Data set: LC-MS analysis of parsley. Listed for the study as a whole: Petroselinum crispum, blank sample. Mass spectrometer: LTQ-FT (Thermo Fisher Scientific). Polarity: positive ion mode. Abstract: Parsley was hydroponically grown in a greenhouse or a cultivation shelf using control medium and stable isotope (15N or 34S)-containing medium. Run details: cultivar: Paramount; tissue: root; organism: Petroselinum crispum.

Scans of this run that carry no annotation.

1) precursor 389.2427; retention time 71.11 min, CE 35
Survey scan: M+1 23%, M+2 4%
114.061 4
129.947 27
131.042 4
142.049 17
142.945 3
158.969 100
159.994 20
184.028 31
185.128 6
372.119 12
373.278 9

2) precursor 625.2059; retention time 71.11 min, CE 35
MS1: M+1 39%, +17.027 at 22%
299.231 24
351.228 45
352.341 14
375.106 6
403.197 11
404.323 31
405.385 9
453.434 8
482.331 7
487.104 100
488.349 9
489.314 6
505.018 11
509.842 8
579.406 10
589.314 14
593.360 9
595.910 8
598.499 7
607.248 79
608.231 65
609.498 16

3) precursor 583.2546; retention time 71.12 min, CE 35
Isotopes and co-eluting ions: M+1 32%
280.256 7
304.156 18
342.196 5
356.281 5
366.307 7
374.242 5
384.262 5
402.258 100
403.388 14
404.438 5
509.217 8
510.323 14
511.453 9
521.405 7
523.311 5
539.399 10
555.407 15
564.837 7
565.459 21
566.407 10
567.368 16
568.371 12

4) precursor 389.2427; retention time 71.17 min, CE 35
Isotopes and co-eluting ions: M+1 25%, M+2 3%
113.923 4
129.974 23
131.067 4
141.941 15
143.056 3
158.992 100
160.086 20
183.995 29
185.116 7
372.247 10
373.244 9

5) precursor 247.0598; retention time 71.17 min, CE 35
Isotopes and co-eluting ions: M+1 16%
216.990 3
231.996 100

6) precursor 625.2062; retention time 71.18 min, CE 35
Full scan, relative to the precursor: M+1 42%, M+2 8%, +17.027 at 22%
311.039 10
351.299 16
404.286 19
459.239 7
463.428 8
470.312 9
487.159 59
488.277 8
494.769 9
496.080 10
501.952 10
560.935 11
563.588 8
565.387 8
567.442 8
579.137 8
580.055 12
581.269 9
590.430 7
607.414 100
608.312 53
616.240 9

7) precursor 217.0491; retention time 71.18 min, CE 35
160.985 12
172.972 13
188.965 60
202.000 100
203.072 3

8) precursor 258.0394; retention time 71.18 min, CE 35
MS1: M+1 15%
76.957 9
105.115 6
132.034 7
142.937 13
156.056 8
160.079 17
171.148 8
187.020 8
188.214 7
197.174 8
211.048 8
212.265 10
215.129 14
217.172 7
221.246 19
230.268 21
239.165 100
240.167 84
241.003 12
242.184 15
243.191 9
251.066 31

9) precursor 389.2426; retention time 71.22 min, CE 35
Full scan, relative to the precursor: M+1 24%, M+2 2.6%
113.975 4
129.955 24
131.053 3
142.012 17
143.067 3
158.987 100
160.009 14
183.994 26
185.063 6
372.106 14
373.219 7

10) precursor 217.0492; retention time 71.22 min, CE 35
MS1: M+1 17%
117.059 2
161.030 7
173.085 13
189.004 46
202.017 100
203.079 3

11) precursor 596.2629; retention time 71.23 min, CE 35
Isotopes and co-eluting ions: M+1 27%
257.136 3
348.133 3
489.356 4
520.426 2
521.396 7
546.411 2
564.375 100
578.300 2

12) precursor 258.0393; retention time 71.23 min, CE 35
76.987 8
84.054 6
131.135 6
155.959 9
160.204 16
173.142 7
179.153 6
180.176 4
184.157 6
197.214 6
198.180 10
199.964 5
202.169 5
211.071 8
221.072 9
225.229 6
230.200 17
237.057 10
239.115 100
240.165 51
246.166 12
251.029 18

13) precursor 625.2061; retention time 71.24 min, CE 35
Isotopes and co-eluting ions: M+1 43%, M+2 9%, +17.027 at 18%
364.244 17
473.474 21
478.349 14
487.252 40
488.382 14
490.337 13
497.420 18
503.227 14
505.659 14
517.727 17
544.091 13
552.879 22
563.712 17
567.256 29
568.282 13
580.623 13
593.359 24
607.207 100
608.228 64
609.288 21
609.973 14
616.712 25

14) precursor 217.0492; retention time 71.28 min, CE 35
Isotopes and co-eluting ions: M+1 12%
160.970 5
173.034 15
189.061 25
201.986 100
203.165 2

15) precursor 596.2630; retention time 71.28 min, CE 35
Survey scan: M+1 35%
257.118 2
322.298 2
348.357 3
489.333 3
520.489 2
521.370 8
564.345 100
578.435 3

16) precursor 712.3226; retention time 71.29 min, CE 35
233.085 2
237.213 3
274.185 8
287.157 2
293.194 4
299.199 3
308.163 6
339.244 30
341.131 9
345.298 2
359.338 2
387.372 30
405.296 20
419.256 2
462.377 11
547.339 10
565.353 100
578.385 4
583.420 7
637.464 14
694.000 7
694.670 23

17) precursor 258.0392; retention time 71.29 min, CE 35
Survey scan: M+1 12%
144.088 8
173.107 19
183.020 8
186.953 8
192.964 8
197.995 10
199.190 10
201.029 11
203.122 9
211.082 21
212.155 15
214.159 9
215.207 12
216.070 24
217.140 16
229.130 8
230.073 22
239.140 63
240.223 100
241.161 8
245.876 20
251.107 25

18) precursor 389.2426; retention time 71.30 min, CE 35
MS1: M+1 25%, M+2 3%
113.977 5
129.984 30
131.034 10
131.986 3
141.928 14
143.005 8
158.986 100
160.016 49
161.096 12
183.986 25
185.044 16
186.081 6
221.134 5
260.309 2
261.263 4
373.323 24
374.225 9

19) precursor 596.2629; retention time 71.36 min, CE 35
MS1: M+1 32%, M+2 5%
257.098 2
348.286 2
489.307 3
521.341 7
564.361 100

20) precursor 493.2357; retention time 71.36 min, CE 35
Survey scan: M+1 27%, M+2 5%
171.024 2
217.047 33
218.169 3
243.202 10
251.070 13
275.090 6
346.178 2
354.349 2
364.127 100
365.186 22
372.197 3
475.266 9
476.237 9

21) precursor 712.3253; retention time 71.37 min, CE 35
232.974 3
237.127 2
274.193 7
279.057 2
287.055 2
308.186 3
339.190 28
341.243 8
345.367 2
387.311 26
405.397 17
462.373 14
547.387 11
565.328 100
578.285 2
583.372 8
619.357 2
637.509 12
693.858 7
694.509 13

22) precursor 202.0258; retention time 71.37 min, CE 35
145.977 3
174.009 100

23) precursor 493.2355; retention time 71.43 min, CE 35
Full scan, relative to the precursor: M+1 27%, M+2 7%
171.073 3
217.042 26
243.172 10
251.130 11
275.240 9
364.124 100
372.292 3
475.300 10
476.334 5

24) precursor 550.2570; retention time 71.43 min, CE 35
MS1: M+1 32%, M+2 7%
403.284 100
421.269 6
475.238 8

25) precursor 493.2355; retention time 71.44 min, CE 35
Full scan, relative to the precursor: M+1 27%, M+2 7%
170.953 4
217.061 32
218.122 3
243.125 9
244.190 3
251.011 12
275.088 6
346.248 2
364.144 100
365.068 20
372.323 2
475.274 9
476.227 8

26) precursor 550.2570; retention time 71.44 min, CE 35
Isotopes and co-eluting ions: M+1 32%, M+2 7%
403.297 100
404.301 35
421.172 11
422.130 3
475.298 8
476.314 3
532.342 2

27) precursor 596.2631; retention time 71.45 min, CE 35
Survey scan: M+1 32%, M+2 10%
257.124 2
348.384 3
489.242 3
521.338 8
564.351 100
565.371 35
578.326 2

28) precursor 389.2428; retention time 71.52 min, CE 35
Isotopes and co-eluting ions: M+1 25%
113.972 3
130.000 25
141.968 15
158.976 100
184.070 27
260.202 30
372.176 44

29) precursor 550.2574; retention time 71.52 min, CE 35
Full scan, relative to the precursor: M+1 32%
403.274 100
421.159 9
475.276 7

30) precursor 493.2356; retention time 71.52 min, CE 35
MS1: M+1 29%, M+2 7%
171.055 3
217.055 34
218.119 3
243.097 9
244.184 3
251.038 13
275.174 7
276.249 3
346.322 2
364.140 100
365.145 32
372.335 2
430.192 2
475.290 10
476.258 7
477.377 3

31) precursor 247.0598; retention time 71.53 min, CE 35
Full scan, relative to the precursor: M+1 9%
216.953 3
231.997 100

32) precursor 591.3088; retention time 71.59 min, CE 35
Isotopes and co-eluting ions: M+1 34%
177.104 10
183.023 9
191.094 19
203.066 5
205.198 7
217.105 19
221.058 8
223.150 22
249.112 17
258.201 12
270.079 48
331.255 5
341.281 49
373.249 100
375.233 6
387.147 18
399.284 9
461.519 9
462.241 91
523.325 7
573.281 11
574.331 16

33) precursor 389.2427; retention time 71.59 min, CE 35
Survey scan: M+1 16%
114.048 4
130.013 28
142.015 14
158.958 100
184.002 31
260.222 51
372.199 62

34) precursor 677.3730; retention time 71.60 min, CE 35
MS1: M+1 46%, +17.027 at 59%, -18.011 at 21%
307.832 19
328.845 29
423.215 20
423.916 19
461.459 15
519.278 15
531.207 19
539.086 22
548.325 20
549.697 19
559.792 25
595.190 15
596.279 21
617.560 36
621.756 18
631.554 38
642.932 15
644.619 27
645.251 20
656.283 32
658.805 94
659.615 100

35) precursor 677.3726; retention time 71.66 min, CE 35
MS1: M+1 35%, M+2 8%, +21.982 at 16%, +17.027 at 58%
307.181 8
334.309 13
345.283 13
381.392 21
386.283 9
430.381 9
431.404 8
451.227 13
539.211 24
547.299 10
557.502 12
561.385 9
584.797 13
602.352 14
616.389 14
633.161 9
637.527 12
645.514 16
649.488 20
658.674 46
659.438 100
660.475 10

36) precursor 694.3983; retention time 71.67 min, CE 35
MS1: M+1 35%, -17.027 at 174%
380.253 18
390.269 23
447.316 14
460.653 15
467.428 13
495.583 16
506.343 14
524.478 16
532.315 13
537.540 17
540.311 23
565.265 49
585.628 13
594.507 17
595.738 12
612.102 21
650.154 11
659.489 23
672.909 16
676.112 100
676.863 42
678.402 16

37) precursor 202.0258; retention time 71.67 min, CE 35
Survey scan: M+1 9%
145.983 5
173.970 100

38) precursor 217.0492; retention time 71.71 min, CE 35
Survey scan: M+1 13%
172.992 14
189.063 4
201.989 100

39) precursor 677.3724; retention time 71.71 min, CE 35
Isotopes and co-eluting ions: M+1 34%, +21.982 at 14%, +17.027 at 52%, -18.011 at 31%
271.203 26
334.403 37
343.416 26
426.669 23
434.438 56
479.413 26
515.269 50
556.757 53
578.088 38
586.897 25
603.766 45
609.389 28
617.326 48
631.384 53
632.522 74
633.461 21
647.521 22
658.587 98
659.548 100
660.309 25
661.386 34
668.074 46

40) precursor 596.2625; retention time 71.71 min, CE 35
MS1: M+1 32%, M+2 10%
403.293 3
404.347 9
405.309 2
489.348 6
564.344 100

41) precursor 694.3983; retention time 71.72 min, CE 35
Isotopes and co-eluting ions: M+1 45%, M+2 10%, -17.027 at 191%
337.420 14
508.038 13
519.661 13
522.517 15
527.362 19
542.548 31
547.223 13
548.423 16
558.451 12
559.741 12
565.316 39
574.480 14
592.567 12
603.940 28
606.310 17
609.551 12
647.638 15
659.203 26
664.580 16
675.577 27
676.393 100
678.771 16

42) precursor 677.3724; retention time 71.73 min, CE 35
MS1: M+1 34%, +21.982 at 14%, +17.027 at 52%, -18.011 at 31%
279.146 9
331.044 10
375.265 8
403.744 14
430.427 9
446.219 8
449.263 8
470.399 8
505.886 16
537.355 9
557.250 8
563.827 11
581.663 11
591.946 8
596.018 17
632.579 9
634.300 29
637.017 9
642.736 8
650.636 28
659.283 8
660.428 100

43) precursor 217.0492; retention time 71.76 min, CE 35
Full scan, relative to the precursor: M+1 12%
161.079 3
172.999 12
189.042 5
202.009 100

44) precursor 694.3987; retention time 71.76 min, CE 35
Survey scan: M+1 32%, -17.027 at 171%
234.029 25
276.322 34
353.232 16
461.802 30
478.282 36
497.669 28
498.424 17
516.364 16
522.425 15
547.319 24
565.270 32
569.612 16
573.214 18
586.399 21
636.574 16
648.192 34
653.018 19
658.378 19
663.374 28
675.655 84
676.411 100
677.555 53

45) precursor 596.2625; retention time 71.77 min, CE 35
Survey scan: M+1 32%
403.322 10
404.277 24
405.391 7
489.335 7
564.358 100

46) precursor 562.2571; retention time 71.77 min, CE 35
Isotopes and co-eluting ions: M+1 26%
287.247 3
415.296 100
416.237 3
433.241 44
487.334 11
544.369 2

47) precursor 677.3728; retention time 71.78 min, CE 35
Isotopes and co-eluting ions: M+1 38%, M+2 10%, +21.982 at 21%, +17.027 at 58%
286.135 7
320.875 8
335.726 12
375.304 8
389.951 12
402.402 11
455.091 9
463.857 7
482.791 10
532.225 9
549.615 10
566.906 9
576.174 9
603.663 15
617.717 10
641.045 9
641.769 8
642.558 7
659.555 13
660.534 100
661.886 8
664.403 17

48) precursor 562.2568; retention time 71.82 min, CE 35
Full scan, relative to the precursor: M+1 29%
287.146 4
415.302 100
416.397 3
433.152 45
487.260 11

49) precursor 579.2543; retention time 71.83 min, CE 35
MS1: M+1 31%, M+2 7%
281.163 18
300.151 36
366.229 9
368.001 21
385.237 44
392.082 9
394.239 9
404.365 15
410.221 20
411.273 23
415.381 10
427.290 24
432.387 8
433.285 100
450.310 28
516.422 10
519.344 18
534.447 20
544.388 11
560.846 9
561.576 34
562.425 90

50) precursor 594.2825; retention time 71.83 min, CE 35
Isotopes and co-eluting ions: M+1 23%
403.258 100
421.173 3
519.220 3
576.380 2

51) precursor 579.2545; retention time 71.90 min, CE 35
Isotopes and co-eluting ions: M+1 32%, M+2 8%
281.173 14
300.105 32
348.152 9
356.141 10
364.161 8
366.222 10
368.260 18
385.142 42
392.329 9
404.254 22
410.256 23
411.305 21
415.246 8
427.233 18
432.656 10
433.289 88
450.343 27
519.405 16
534.385 19
544.430 11
561.347 34
562.313 100

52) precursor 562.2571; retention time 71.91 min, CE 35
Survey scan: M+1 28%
287.275 4
415.269 100
416.320 3
433.183 45
487.274 11
544.296 2

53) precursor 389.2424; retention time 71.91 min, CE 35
130.126 11
142.084 3
150.096 3
159.109 18
177.121 5
184.079 4
195.062 9
196.062 46
213.142 10
215.207 6
217.167 5
225.148 20
243.088 6
260.195 37
323.307 19
326.241 6
343.224 4
344.182 6
354.318 11
361.383 23
371.444 28
372.388 100

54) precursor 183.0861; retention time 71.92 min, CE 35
68.940 4
98.906 3
111.009 4
128.953 10
141.918 4
146.977 68
164.967 100

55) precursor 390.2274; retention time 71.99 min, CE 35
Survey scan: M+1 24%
113.938 6
130.059 3
141.976 11
159.962 100
184.106 8
195.040 2
196.097 12
197.120 3
213.065 3
215.115 2
225.102 5
260.207 8
261.231 3
323.187 5
344.353 3
354.272 3
361.310 6
362.291 3
371.423 6
372.322 29
373.378 14

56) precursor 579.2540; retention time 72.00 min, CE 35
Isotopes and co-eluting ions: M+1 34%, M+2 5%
281.139 15
300.170 33
364.283 9
368.176 24
383.277 10
385.187 43
392.195 10
394.184 12
404.396 20
405.337 9
409.437 10
410.248 23
411.203 26
427.208 19
432.489 11
433.389 90
450.285 30
519.352 16
534.319 21
544.387 12
561.463 40
562.429 100

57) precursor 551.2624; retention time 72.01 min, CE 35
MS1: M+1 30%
403.273 100
404.291 51
421.171 11
422.307 4
475.318 7
476.299 5
532.372 2
533.211 2

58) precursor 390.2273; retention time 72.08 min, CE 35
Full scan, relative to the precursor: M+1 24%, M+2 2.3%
114.023 5
141.926 11
159.964 100
184.030 7
196.097 7
225.147 2
260.263 4
261.203 3
323.235 2
361.383 2
372.312 17
373.361 7

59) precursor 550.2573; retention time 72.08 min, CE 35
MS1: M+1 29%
403.277 100
421.112 8
475.275 8

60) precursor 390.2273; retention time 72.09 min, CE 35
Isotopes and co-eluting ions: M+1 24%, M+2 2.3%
113.958 7
141.945 11
142.996 3
148.956 3
159.963 100
161.030 33
183.968 8
185.066 3
196.075 2
372.177 4
373.246 10
374.387 7
